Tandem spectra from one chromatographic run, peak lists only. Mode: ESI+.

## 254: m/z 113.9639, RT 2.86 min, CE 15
61.0570 / 82, 70.9304 / 82, 108.1268 / 88, 113.9665 / 100

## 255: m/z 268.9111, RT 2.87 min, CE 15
81.9497 / 63, 110.9738 / 55, 141.0692 / 67, 146.9075 / 41, 148.9730 / 37, 155.8574 / 43, 158.8737 / 39, 161.9758 / 41, 163.0276 / 45, 167.0029 / 45, 167.8739 / 41, 167.9248 / 45, 186.9309 / 45, 188.0569 / 80, 204.8606 / 61, 210.8817 / 100, 214.0040 / 43, 214.1230 / 86, 228.8942 / 75, 230.8770 / 43, 240.8339 / 45, 246.8993 / 41

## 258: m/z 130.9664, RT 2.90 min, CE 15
115.9620 / 100, 118.8128 / 86

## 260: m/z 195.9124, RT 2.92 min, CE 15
72.9518 / 40, 94.0106 / 59, 96.9642 / 23, 97.9328 / 71, 113.0931 / 20, 113.9655 / 100, 120.9535 / 37, 121.9346 / 32, 122.8886 / 20, 123.1599 / 47, 135.9363 / 29, 136.0484 / 27, 138.9621 / 67, 140.9658 / 42, 154.9505 / 51, 155.9549 / 58, 167.9187 / 22, 176.9619 / 19, 181.0250 / 25, 181.0849 / 19, 183.1050 / 20, 192.0678 / 50

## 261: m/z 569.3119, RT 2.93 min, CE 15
569.3118 / 100

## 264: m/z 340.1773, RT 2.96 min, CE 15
129.8821 / 84, 160.9879 / 68, 169.0168 / 100, 171.8589 / 61, 172.8578 / 48, 175.0052 / 48, 177.9312 / 87, 192.8706 / 65, 205.8380 / 48, 212.0047 / 65, 213.8186 / 84, 216.8215 / 48, 219.9372 / 77, 222.9376 / 90, 245.8632 / 87, 258.9410 / 77, 265.8721 / 61, 277.9627 / 61, 280.9701 / 74, 284.0272 / 55, 315.7491 / 81, 335.2846 / 55

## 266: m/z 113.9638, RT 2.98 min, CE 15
69.0962 / 77, 76.0612 / 48, 80.0457 / 100, 90.8710 / 48, 107.8485 / 61

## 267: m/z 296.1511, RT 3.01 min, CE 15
64.0145 / 41, 130.9353 / 33, 142.9174 / 100, 148.8878 / 76, 148.9249 / 49, 167.8580 / 37, 172.2129 / 43, 177.0199 / 43, 180.9363 / 30, 193.8912 / 30, 195.8881 / 52, 200.9010 / 59, 209.8773 / 48, 209.9051 / 74, 210.8734 / 48, 213.8986 / 52, 226.9553 / 57, 248.9846 / 41, 280.8511 / 35, 282.2097 / 43

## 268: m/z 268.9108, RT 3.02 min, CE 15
98.9746 / 36, 112.9901 / 26, 113.9778 / 41, 120.9770 / 38, 123.0129 / 92, 134.9875 / 27, 136.9683 / 23, 139.0113 / 28, 155.8597 / 45, 156.9775 / 30, 166.9323 / 48, 167.9139 / 39, 171.8560 / 33, 185.0468 / 38, 185.8825 / 49, 191.0018 / 47, 192.9929 / 30, 193.0028 / 32, 210.8828 / 100, 211.0029 / 26, 216.8791 / 35, 252.1360 / 36

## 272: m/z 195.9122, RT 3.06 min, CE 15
61.0476 / 65, 65.9691 / 48, 72.9376 / 60, 81.0566 / 55, 82.0287 / 55, 95.0859 / 100, 112.8740 / 55, 124.9042 / 65, 125.0290 / 75, 128.9003 / 52, 128.9721 / 83, 136.1479 / 50, 136.9285 / 58, 138.9624 / 70, 142.9060 / 46, 146.0069 / 45, 151.8697 / 75, 162.0590 / 48, 166.0525 / 65, 168.9500 / 48, 178.2200 / 49, 183.9455 / 58

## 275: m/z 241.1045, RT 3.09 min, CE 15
133.9069 / 71, 140.8935 / 56, 150.9193 / 40, 151.9196 / 18, 151.9254 / 33, 163.0650 / 35, 165.9202 / 62, 169.9346 / 60, 175.8963 / 44, 202.0169 / 71, 237.8620 / 100

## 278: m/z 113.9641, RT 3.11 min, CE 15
63.9667 / 70, 100.1141 / 70, 107.9869 / 100, 108.9964 / 70

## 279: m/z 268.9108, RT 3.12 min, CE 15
132.9058 / 53, 141.8811 / 42, 141.9185 / 63, 144.8670 / 25, 144.8856 / 48, 155.8311 / 27, 155.8629 / 85, 158.0603 / 27, 161.9021 / 44, 164.0995 / 41, 165.0737 / 29, 168.2166 / 22, 183.0674 / 30, 189.8903 / 64, 194.8731 / 34, 198.0898 / 42, 211.8768 / 25, 211.8837 / 34, 214.8889 / 44, 226.7468 / 36, 234.9343 / 100, 254.2173 / 34

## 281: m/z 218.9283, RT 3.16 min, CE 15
116.0562 / 77, 120.9500 / 20, 120.9547 / 78, 133.9104 / 81, 138.9650 / 38, 148.9054 / 32, 148.9357 / 38, 151.9138 / 36, 156.9709 / 100, 160.0857 / 66, 163.0959 / 62, 169.9327 / 53, 175.9931 / 32, 216.0822 / 36, 217.0908 / 40

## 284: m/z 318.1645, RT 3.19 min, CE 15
50.9056 / 63, 71.0344 / 86, 88.0909 / 80, 118.9394 / 73, 126.9375 / 58, 142.8904 / 63, 156.8503 / 73, 169.9526 / 57, 177.9749 / 75, 184.1019 / 65, 209.0266 / 69, 209.8730 / 67, 219.8517 / 69, 224.9686 / 65, 239.2665 / 100, 254.8812 / 57, 258.8992 / 80, 259.0858 / 76, 263.0081 / 71, 282.1900 / 65, 292.8677 / 88, 298.7806 / 84

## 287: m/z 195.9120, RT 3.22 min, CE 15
71.9291 / 39, 89.9404 / 44, 105.9593 / 37, 113.9624 / 54, 117.9365 / 28, 117.9568 / 91, 121.0317 / 52, 124.9044 / 100, 134.0997 / 35, 136.8961 / 63, 143.9255 / 41, 180.0814 / 61

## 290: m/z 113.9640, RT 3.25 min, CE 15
50.9990 / 73, 52.9718 / 100, 55.9983 / 73, 60.9055 / 63, 65.9678 / 47, 79.0918 / 93, 91.0715 / 70

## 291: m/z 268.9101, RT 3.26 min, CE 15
109.8961 / 40, 128.8703 / 46, 132.0456 / 28, 132.9046 / 100, 133.9127 / 24, 148.9188 / 72, 149.9080 / 27, 150.9154 / 29, 155.8584 / 38, 166.0018 / 46, 168.9244 / 22, 172.8660 / 34, 176.9872 / 33, 190.8769 / 22, 191.9333 / 42, 192.8701 / 56, 193.8710 / 22, 195.0890 / 25, 205.9162 / 28, 215.1566 / 27, 234.8279 / 24, 256.0053 / 24

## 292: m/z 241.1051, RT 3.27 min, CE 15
83.9640 / 53, 100.9521 / 56, 109.9791 / 45, 113.9394 / 32, 131.0822 / 53, 132.9034 / 66, 133.9140 / 44, 133.9410 / 24, 139.8876 / 26, 147.0804 / 37, 151.9222 / 73, 158.0324 / 40, 158.8934 / 29, 159.0175 / 29, 160.0444 / 100, 163.1071 / 23, 175.0430 / 71, 184.8650 / 39, 193.0390 / 58, 232.8344 / 23

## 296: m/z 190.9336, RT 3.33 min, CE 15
58.0153 / 27, 62.9758 / 41, 76.0595 / 27, 80.0345 / 44, 102.9075 / 100, 107.0490 / 70, 109.9597 / 33, 110.9743 / 27, 111.9610 / 45, 120.8503 / 31, 128.1299 / 56, 132.8783 / 28, 132.9059 / 98, 133.9027 / 30, 134.9012 / 36, 138.9831 / 25, 139.8269 / 34, 150.9159 / 36, 150.9765 / 34, 169.8308 / 42, 170.8355 / 31, 171.0292 / 41

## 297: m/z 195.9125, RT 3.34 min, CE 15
72.9374 / 85, 96.9600 / 81, 109.9651 / 41, 110.0716 / 29, 115.0016 / 100, 119.0848 / 50, 120.9477 / 29, 120.9549 / 96, 137.0114 / 60, 138.9496 / 40, 139.0372 / 37, 143.1152 / 38, 168.0809 / 52

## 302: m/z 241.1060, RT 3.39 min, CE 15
50.0422 / 75, 66.0767 / 45, 69.9482 / 41, 76.8998 / 43, 81.1155 / 70, 95.0966 / 70, 113.9013 / 73, 137.0050 / 68, 138.0167 / 100, 141.8985 / 39, 143.0497 / 52, 152.0657 / 41, 156.8916 / 54, 158.9084 / 61, 164.8933 / 39, 167.9138 / 50, 169.9362 / 41, 173.9310 / 54, 175.1021 / 39, 181.1377 / 52, 189.7784 / 66, 222.9846 / 41

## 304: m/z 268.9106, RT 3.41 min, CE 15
109.9697 / 40, 148.9251 / 31, 155.8587 / 33, 156.8872 / 29, 169.9477 / 57, 177.8959 / 33, 182.9244 / 100, 188.9667 / 29, 192.8762 / 50, 194.9080 / 57, 196.9113 / 28, 197.8885 / 48, 198.9279 / 29, 200.1443 / 78, 209.8713 / 64, 210.8694 / 57, 210.8835 / 31, 214.0075 / 62, 216.9429 / 60, 230.8435 / 57, 248.8283 / 34, 249.8349 / 57

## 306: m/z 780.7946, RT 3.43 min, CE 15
83.0703 / 58, 190.0635 / 80, 202.0088 / 32, 207.1447 / 39, 244.2236 / 47, 246.7575 / 41, 256.1287 / 33, 308.8756 / 48, 487.4041 / 100, 525.1165 / 27, 586.2599 / 30, 588.6899 / 35, 594.9925 / 64, 595.1147 / 30, 620.5963 / 29, 620.7551 / 56, 649.7528 / 33, 682.2895 / 29, 698.7933 / 29, 722.4829 / 29, 757.2999 / 71, 763.6464 / 30

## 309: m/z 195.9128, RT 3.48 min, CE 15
72.9363 / 90, 113.9660 / 87, 117.9592 / 90, 120.9520 / 49, 128.8991 / 100, 131.0711 / 74, 138.0789 / 77, 165.0694 / 38, 176.9009 / 67

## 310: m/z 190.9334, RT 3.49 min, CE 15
107.0476 / 100, 132.9065 / 18, 135.0420 / 19, 145.0897 / 83, 146.0586 / 33, 180.0834 / 30, 187.0264 / 32

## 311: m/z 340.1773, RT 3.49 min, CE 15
99.9919 / 51, 106.9830 / 100, 117.9262 / 77, 203.8799 / 58, 204.8401 / 35, 204.9590 / 35, 207.8459 / 47, 207.8769 / 35, 211.8463 / 65, 233.8277 / 56, 233.8394 / 33, 257.8876 / 44, 261.8613 / 88, 300.8396 / 35, 333.7394 / 42

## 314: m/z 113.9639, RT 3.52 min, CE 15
55.0558 / 40, 66.0540 / 67, 74.8879 / 45, 79.0930 / 100, 82.9917 / 48, 92.8857 / 55, 104.8565 / 73, 111.9601 / 67

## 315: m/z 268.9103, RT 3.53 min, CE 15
66.0436 / 40, 71.9312 / 90, 72.9388 / 60, 118.0639 / 60, 132.9059 / 43, 139.8680 / 79, 144.0816 / 57, 159.0378 / 43, 166.9325 / 93, 169.0925 / 38, 176.8979 / 36, 187.8706 / 48, 196.8990 / 100, 208.0639 / 38, 210.8804 / 36, 211.8838 / 36, 212.8819 / 43, 215.8304 / 45, 228.8918 / 55, 251.9035 / 50

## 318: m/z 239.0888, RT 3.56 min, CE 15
96.9392 / 37, 133.9094 / 29, 133.9157 / 71, 134.9128 / 33, 139.8902 / 29, 149.9054 / 55, 151.9212 / 41, 152.9088 / 41, 155.9066 / 88, 156.8778 / 39, 156.8939 / 100, 163.8855 / 37, 178.9117 / 39, 181.8652 / 39, 182.8456 / 41, 192.8701 / 59, 197.9235 / 39

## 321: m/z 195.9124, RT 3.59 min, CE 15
68.9993 / 69, 71.0400 / 47, 113.9635 / 78, 116.9669 / 73, 117.9380 / 100, 118.9205 / 42, 120.9557 / 40, 138.9520 / 49

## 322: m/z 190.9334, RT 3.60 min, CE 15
118.0643 / 25, 132.9041 / 100, 133.0143 / 33, 150.9187 / 29

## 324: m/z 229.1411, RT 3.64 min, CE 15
71.9312 / 33, 72.9364 / 15, 117.0600 / 18, 130.9079 / 39, 132.8795 / 11, 132.9010 / 41, 132.9055 / 100, 133.9043 / 9, 134.8958 / 17, 149.1012 / 12, 150.9160 / 23, 151.9025 / 10, 151.9105 / 18, 152.9180 / 10, 167.9120 / 10, 167.9194 / 23, 168.9183 / 12, 168.9226 / 11, 173.9285 / 19, 186.9386 / 9, 191.9395 / 15, 209.1215 / 21

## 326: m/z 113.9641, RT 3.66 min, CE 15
53.9281 / 53, 57.0445 / 100, 71.9202 / 50, 91.9360 / 97, 96.9057 / 67, 105.9415 / 80

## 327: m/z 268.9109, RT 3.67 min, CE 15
121.9773 / 30, 122.0205 / 32, 148.9242 / 72, 150.9215 / 30, 158.8881 / 27, 164.9292 / 37, 174.9192 / 28, 180.1421 / 48, 180.9185 / 32, 180.9944 / 57, 186.8755 / 25, 192.8731 / 43, 206.8766 / 72, 206.8929 / 38, 209.8763 / 25, 210.8842 / 100, 210.8981 / 42, 212.9472 / 50, 228.8945 / 40, 230.1241 / 28, 231.8705 / 32, 247.8354 / 27

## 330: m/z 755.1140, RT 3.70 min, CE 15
380.1718 / 39, 400.9099 / 91, 408.1537 / 31, 425.1138 / 64, 495.5001 / 64, 535.6237 / 53, 573.8967 / 58, 583.2158 / 57, 584.8228 / 41, 595.2892 / 95, 620.8071 / 34, 627.5493 / 39, 627.8691 / 51, 633.5216 / 46, 637.7916 / 34, 644.7416 / 32, 654.2339 / 43, 661.8278 / 51, 673.9931 / 41, 709.3549 / 45, 727.3494 / 53, 751.6057 / 100

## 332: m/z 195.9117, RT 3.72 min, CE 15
53.0132 / 31, 56.0013 / 35, 71.0224 / 43, 72.9388 / 35, 107.0980 / 67, 116.9311 / 31, 120.1270 / 33, 121.0750 / 57, 122.9434 / 56, 124.9655 / 50, 138.9667 / 67, 139.0243 / 67, 151.1201 / 100, 158.9541 / 41, 161.0108 / 44, 166.0667 / 44, 167.8202 / 33, 172.0567 / 33, 172.9156 / 31, 174.9733 / 57, 180.9462 / 57, 183.1051 / 57

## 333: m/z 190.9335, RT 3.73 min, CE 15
71.9318 / 30, 72.9317 / 33, 100.9338 / 31, 108.0522 / 33, 132.9040 / 100, 144.0829 / 25, 172.8660 / 28

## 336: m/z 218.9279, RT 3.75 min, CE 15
108.0800 / 27, 108.9574 / 19, 120.9572 / 47, 129.0655 / 22, 131.0623 / 24, 131.9173 / 35, 134.9217 / 30, 136.9282 / 20, 138.9625 / 62, 140.9624 / 18, 143.0752 / 100, 150.9149 / 75, 160.1177 / 18, 171.9503 / 19, 189.8297 / 35, 217.0928 / 33

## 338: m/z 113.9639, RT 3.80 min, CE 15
62.0805 / 60, 74.9836 / 40, 80.8829 / 31, 92.0536 / 35, 97.1098 / 100

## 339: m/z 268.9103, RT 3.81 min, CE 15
112.8999 / 61, 116.9302 / 30, 128.8703 / 72, 139.0759 / 100, 142.8719 / 28, 149.9462 / 35, 152.9982 / 43, 155.8561 / 93, 167.9348 / 33, 174.9007 / 42, 177.8839 / 37, 180.9231 / 89, 192.8729 / 54, 193.9126 / 61, 197.1341 / 31, 210.8981 / 43, 227.1717 / 100, 228.8960 / 37, 228.9223 / 54, 254.9516 / 37, 264.8047 / 30, 265.8152 / 50

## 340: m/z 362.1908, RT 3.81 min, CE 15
141.8306 / 20, 156.8887 / 11, 203.0516 / 17, 239.9009 / 41, 250.7965 / 16, 250.8506 / 31, 260.8407 / 11, 265.8408 / 9, 284.8705 / 17, 308.3569 / 32, 309.7939 / 28, 309.9864 / 10, 323.3567 / 17, 362.1927 / 100

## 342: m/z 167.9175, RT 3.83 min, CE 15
74.9515 / 30, 84.9590 / 100, 89.9385 / 55, 110.9587 / 28, 150.9153 / 38, 152.0618 / 26, 153.0687 / 30

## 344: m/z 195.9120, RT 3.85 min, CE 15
58.0009 / 31, 61.9628 / 64, 64.0330 / 33, 72.9369 / 36, 74.0573 / 41, 96.0645 / 43, 96.9642 / 96, 107.9251 / 59, 107.9520 / 40, 108.0497 / 43, 111.0562 / 100, 114.9358 / 45, 117.9360 / 86, 123.0992 / 43, 124.9043 / 44, 130.1039 / 72, 138.0418 / 69, 160.1251 / 50, 162.9718 / 52, 179.0934 / 33, 184.8119 / 34, 190.8810 / 41

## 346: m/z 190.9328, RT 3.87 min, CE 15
72.9612 / 66, 107.0478 / 48, 132.0431 / 48, 132.9016 / 79, 133.1268 / 27, 135.0429 / 82, 136.0453 / 70, 137.1043 / 27, 150.9155 / 34, 175.0762 / 34, 178.8682 / 41, 179.1488 / 100, 180.9573 / 30

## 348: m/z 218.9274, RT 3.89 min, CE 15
55.9331 / 44, 56.9655 / 53, 118.9209 / 84, 120.9529 / 100, 121.9486 / 35, 133.9109 / 84, 136.9205 / 42, 143.0723 / 47, 149.9071 / 35, 151.9238 / 47, 165.0682 / 58, 168.9275 / 53, 179.1404 / 60, 182.9828 / 42, 192.9478 / 47, 195.9630 / 67, 204.0607 / 53, 205.0871 / 65

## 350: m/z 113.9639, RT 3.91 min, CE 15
62.0643 / 54, 68.9981 / 48, 76.9303 / 78, 81.0970 / 67, 83.0619 / 52, 94.1267 / 55, 99.9240 / 83, 107.8461 / 100

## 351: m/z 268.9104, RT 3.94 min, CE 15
110.9529 / 89, 119.0991 / 40, 120.9548 / 49, 127.9936 / 36, 132.9032 / 100, 138.9598 / 65, 141.9140 / 24, 142.9511 / 56, 153.8621 / 30, 166.9370 / 36, 167.9344 / 29, 171.8768 / 25, 191.9334 / 32, 192.8684 / 36, 193.8692 / 30, 198.9266 / 62, 210.8648 / 25, 210.8825 / 52, 211.1227 / 35, 252.8449 / 65, 254.1379 / 38, 260.8189 / 54

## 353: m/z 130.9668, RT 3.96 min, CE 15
76.9319 / 59, 98.9568 / 52, 98.9640 / 62, 106.0755 / 100

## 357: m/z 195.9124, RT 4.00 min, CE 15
73.0501 / 32, 113.9650 / 41, 126.9046 / 38, 136.0484 / 100, 138.9630 / 44, 156.9671 / 40, 162.8323 / 38, 192.9124 / 34

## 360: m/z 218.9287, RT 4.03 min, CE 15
86.0644 / 31, 115.0531 / 21, 118.9223 / 18, 120.9572 / 54, 128.0641 / 19, 132.9041 / 100, 136.9308 / 41, 143.0739 / 32, 150.9146 / 16, 163.0764 / 27, 178.9784 / 25, 190.9966 / 26, 208.0892 / 34

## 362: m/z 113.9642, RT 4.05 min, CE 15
51.8124 / 57, 53.2138 / 52, 54.4356 / 95, 58.2751 / 33, 64.2812 / 50, 67.0344 / 50, 75.2736 / 55, 77.1432 / 81, 78.2201 / 100, 78.2440 / 40, 78.2877 / 45, 88.0355 / 69, 89.6608 / 49, 90.9856 / 100, 104.3717 / 36, 110.6932 / 38

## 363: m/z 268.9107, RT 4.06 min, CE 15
60.9572 / 34, 89.1033 / 37, 132.9068 / 33, 133.1126 / 38, 148.9250 / 46, 149.9085 / 100, 151.0309 / 40, 167.9278 / 40, 168.1374 / 50, 168.8817 / 40, 173.8617 / 50, 176.9129 / 48, 182.0006 / 56, 182.0178 / 38, 184.9433 / 94, 185.8601 / 37, 187.8465 / 57, 192.9171 / 31, 198.9327 / 52, 258.7405 / 50, 260.1947 / 35, 266.8480 / 90

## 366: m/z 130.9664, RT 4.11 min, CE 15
91.0546 / 100, 92.6128 / 98

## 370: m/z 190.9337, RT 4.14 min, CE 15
105.0682 / 41, 107.0490 / 61, 111.9263 / 39, 120.9524 / 26, 132.9058 / 36, 135.0440 / 57, 154.9544 / 33, 163.1225 / 43, 165.0963 / 49, 174.9353 / 43, 176.2056 / 100, 181.9476 / 49

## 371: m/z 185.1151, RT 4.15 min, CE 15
72.9350 / 85, 89.9650 / 82, 98.9615 / 54, 109.8963 / 79, 114.9730 / 75, 145.0898 / 100, 159.9973 / 89

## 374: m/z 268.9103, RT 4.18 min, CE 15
67.9682 / 34, 68.9374 / 35, 74.0983 / 60, 81.0183 / 35, 132.9040 / 70, 148.8662 / 54, 150.9304 / 30, 155.8590 / 31, 156.8885 / 49, 181.0496 / 41, 185.8826 / 31, 192.1939 / 42, 192.8708 / 52, 192.8989 / 42, 204.1274 / 37, 210.8659 / 38, 210.8850 / 100, 212.8814 / 30, 216.8226 / 69, 223.8241 / 80, 259.8705 / 30, 266.1977 / 31

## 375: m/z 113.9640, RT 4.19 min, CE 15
91.3842 / 86, 95.8203 / 54, 99.0945 / 33, 103.1149 / 34, 107.5071 / 100

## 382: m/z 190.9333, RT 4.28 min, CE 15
96.9608 / 95, 107.0486 / 77, 116.9507 / 64, 133.9804 / 52, 135.0449 / 100, 144.0552 / 45, 150.9636 / 55, 161.0727 / 34, 171.9203 / 82

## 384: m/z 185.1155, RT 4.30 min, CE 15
72.9975 / 76, 87.9428 / 51, 132.9045 / 54, 145.8999 / 67, 159.9425 / 100

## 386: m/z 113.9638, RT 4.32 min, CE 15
50.0483 / 80, 61.0533 / 61, 64.9103 / 35, 66.0350 / 31, 67.0487 / 81, 68.9918 / 39, 73.0204 / 43, 82.0999 / 100, 82.9934 / 28, 87.0314 / 48, 110.9021 / 39, 113.9673 / 35

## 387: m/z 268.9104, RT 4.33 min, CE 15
97.1002 / 100, 97.9719 / 38, 98.9188 / 39, 105.0030 / 70, 111.8660 / 35, 123.0789 / 70, 123.8588 / 34, 134.9020 / 62, 139.8629 / 35, 144.0776 / 79, 150.9613 / 34, 158.8867 / 30, 162.8580 / 39, 169.0482 / 41, 169.9189 / 59, 190.1238 / 57, 206.8725 / 46, 208.0696 / 62, 209.8572 / 41, 210.8797 / 36, 216.0411 / 54, 232.9577 / 32

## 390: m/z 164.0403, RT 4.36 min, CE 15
80.9310 / 16, 84.0130 / 15, 84.9607 / 100, 104.9574 / 23, 108.0027 / 28, 116.9857 / 22, 119.0847 / 18, 122.0608 / 20, 124.9718 / 16, 136.0210 / 65, 156.0422 / 18

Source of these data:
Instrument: Waters SYNAPT G2-S
